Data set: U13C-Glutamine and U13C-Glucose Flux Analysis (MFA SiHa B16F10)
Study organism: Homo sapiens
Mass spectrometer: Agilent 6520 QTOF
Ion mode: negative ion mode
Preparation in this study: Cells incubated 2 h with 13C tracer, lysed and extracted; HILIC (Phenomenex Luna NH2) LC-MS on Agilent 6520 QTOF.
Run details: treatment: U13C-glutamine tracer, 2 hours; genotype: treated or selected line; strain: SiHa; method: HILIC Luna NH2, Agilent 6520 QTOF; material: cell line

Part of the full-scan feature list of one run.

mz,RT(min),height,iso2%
286.102,0.24,1.1e3,-
395.866,0.28,9.9e2,-
465.153,0.29,1.2e3,-
434.970,0.43,1.1e3,-
332.268,0.44,1.2e3,-
291.101,0.48,1.1e3,-
257.927,0.51,1.1e3,-
210.927,0.53,2.4e3,-
327.032,0.53,1.0e3,-
234.922,0.56,1.5e3,-
409.244,0.59,1.2e3,-
254.960,0.59,1.1e3,-
291.096,0.61,1.4e3,-
272.884,0.61,1.1e3,-
272.881,0.66,1.1e3,-
195.034,0.66,1.1e3,-
327.028,0.66,1.0e3,-
465.157,0.68,1.4e3,-
297.032,0.68,1.0e3,-
312.985,0.71,1.5e3,-
318.147,0.71,1.0e3,-
389.311,0.73,1.2e3,-
196.905,0.73,1.1e3,-
171.139,0.73,9.8e2,-
177.040,0.79,2.3e3,-
293.890,0.79,1.5e3,-
286.101,0.79,1.3e3,-
318.888,0.79,1.2e3,-
332.270,0.88,1.4e3,-
270.878,0.88,1.2e3,-
225.081,0.88,1.0e3,-
291.100,0.89,1.5e3,-
176.928,0.93,1.3e3,-
209.068,0.96,1.6e3,-
272.103,0.96,1.4e3,-
235.181,0.99,1.3e3,-
392.291,1.01,2.4e3,-
176.926,1.04,1.2e3,-
173.077,1.04,1.1e3,-
318.885,1.04,1.0e3,-
334.140,1.06,1.2e3,-
210.927,1.11,2.6e3,-
257.925,1.13,1.3e3,-
334.145,1.13,1.2e3,-
318.148,1.13,9.9e2,-
274.881,1.16,1.5e3,-
434.969,1.16,1.1e3,-
277.118,1.16,1.1e3,-
249.033,1.18,2.6e3,-
234.922,1.18,1.5e3,-
297.030,1.18,1.1e3,-
254.907,1.19,1.4e3,-
380.901,1.19,1.3e3,-
435.084,1.21,2.9e3,-
326.031,1.21,1.9e3,-
327.031,1.21,1.1e3,-
330.915,1.21,1.0e3,-
330.992,1.21,9.9e2,-
120.037,1.24,1.7e3,-
380.904,1.24,1.4e3,-
220.065,1.28,1.1e3,-
210.926,1.29,2.5e3,-
257.924,1.31,1.4e3,-
291.101,1.38,1.5e3,-
345.013,1.43,1.1e3,-
312.905,1.44,1.5e3,-
318.886,1.44,9.9e2,-
171.139,1.46,1.1e3,-
327.027,1.48,1.0e3,-
248.046,1.48,9.8e2,-
297.025,1.51,1.1e3,-
234.925,1.53,1.2e3,-
270.881,1.54,1.2e3,-
465.161,1.56,1.5e3,-
293.891,1.56,1.4e3,-
209.068,1.56,1.3e3,-
294.891,1.56,1.3e3,-
380.901,1.56,1.2e3,-
254.906,1.58,1.8e3,-
291.102,1.58,1.2e3,-
442.135,1.59,1.4e3,-
254.958,1.59,1.2e3,-
880.017,1.61,1.2e3,-
389.308,1.63,1.8e3,-
272.100,1.64,1.5e3,-
443.130,1.68,1.5e3,-
330.916,1.68,1.1e3,-
211.076,1.69,2.4e3,-
286.102,1.69,1.2e3,-
330.995,1.69,1.1e3,-
409.241,1.71,1.4e3,-
367.242,1.74,1.7e3,-
310.904,1.76,2.3e3,-
312.905,1.76,1.2e3,-
297.027,1.76,1.0e3,-
171.139,1.76,1.0e3,-
294.893,1.78,1.1e3,-
195.034,1.81,1.1e3,-
288.067,1.84,1.3e3,-
353.140,1.84,1.2e3,-
291.103,1.86,1.9e3,-
329.095,1.88,1.4e3,-
177.041,1.89,2.9e3,-
347.094,1.89,1.7e3,-
361.189,1.89,1.6e3,-
220.064,1.89,1.0e3,-
274.054,1.91,2.9e3,-
334.143,1.91,1.8e3,-
277.121,1.91,1.6e3,-
389.123,1.91,1.6e3,-
332.099,1.91,1.3e3,-
403.000,1.91,1.1e3,-
176.982,1.93,2.8e3,-
304.064,1.93,2.0e3,-
432.262,1.93,1.8e3,-
331.104,1.93,1.7e3,-
288.071,1.93,1.6e3,-
389.119,1.93,1.6e3,-
274.882,1.93,1.4e3,-
330.995,1.93,1.2e3,-
352.861,1.93,1.2e3,-
276.100,1.93,9.9e2,-
318.148,1.94,1.9e3,-
312.987,1.94,1.7e3,-
353.144,1.94,1.2e3,-
306.068,1.94,1.0e3,-
254.962,1.96,2.2e3,-
214.914,1.96,1.6e3,-
489.283,1.96,1.3e3,-
607.385,1.96,1.2e3,-
448.261,1.96,1.2e3,-
326.026,1.96,1.1e3,-
248.044,1.96,1.1e3,-
234.923,1.98,2.7e3,-
210.928,1.98,2.3e3,-
327.022,1.98,2.0e3,-
416.268,1.98,1.7e3,-
447.267,1.98,1.5e3,-
294.890,1.98,1.4e3,-
196.996,1.98,1.3e3,-
263.106,1.98,1.2e3,-
195.039,1.98,1.0e3,-
494.298,1.98,9.9e2,-
233.925,1.99,3.0e3,-
288.910,1.99,2.1e3,-
339.036,1.99,1.5e3,61
489.293,1.99,1.4e3,-
209.073,1.99,1.1e3,-
364.891,1.99,1.1e3,-
519.327,1.99,9.9e2,-
192.070,2.01,2.2e3,-
347.089,2.01,1.5e3,-
248.048,2.01,1.2e3,-
176.931,2.03,2.3e3,-
257.049,2.03,1.2e3,-
250.074,2.03,1.2e3,-
98.953,2.04,1.7e3,-
314.925,2.04,1.4e3,-
352.856,2.04,1.1e3,-
337.900,2.04,9.9e2,-
263.102,2.06,1.5e3,-
582.355,2.06,1.3e3,-
176.982,2.08,2.5e3,-
254.959,2.08,2.1e3,-
293.893,2.08,1.3e3,-
261.128,2.09,1.5e3,-
695.315,2.09,1.1e3,-
377.184,2.09,9.9e2,-
433.282,2.11,1.2e3,-
556.327,2.13,1.8e3,-
246.940,2.13,1.5e3,-
137.937,2.13,1.5e3,-
304.168,2.13,1.1e3,-
459.289,2.13,1.0e3,-
168.963,2.14,2.6e3,-
138.940,2.14,1.7e3,-
463.274,2.14,1.3e3,-
607.376,2.16,1.2e3,-
404.232,2.18,1.4e3,-
555.339,2.18,1.0e3,-
581.360,2.19,1.2e3,-
584.353,2.21,1.0e3,-
556.323,2.23,1.8e3,-
344.174,2.23,1.2e3,-
235.112,2.23,1.1e3,-
583.365,2.23,1.0e3,-
187.973,2.23,1.0e3,-
289.083,2.24,2.7e3,-
206.163,2.24,1.5e3,-
352.087,2.24,1.5e3,-
219.175,2.26,2.0e3,-
413.196,2.26,1.5e3,-
123.011,2.26,1.2e3,-
165.077,2.28,9.9e2,-
248.969,2.29,1.3e3,-
361.005,2.31,2.9e3,-
409.235,2.31,1.2e3,-
372.140,2.33,2.1e3,-
152.931,2.33,1.2e3,-
219.044,2.34,3.2e3,-
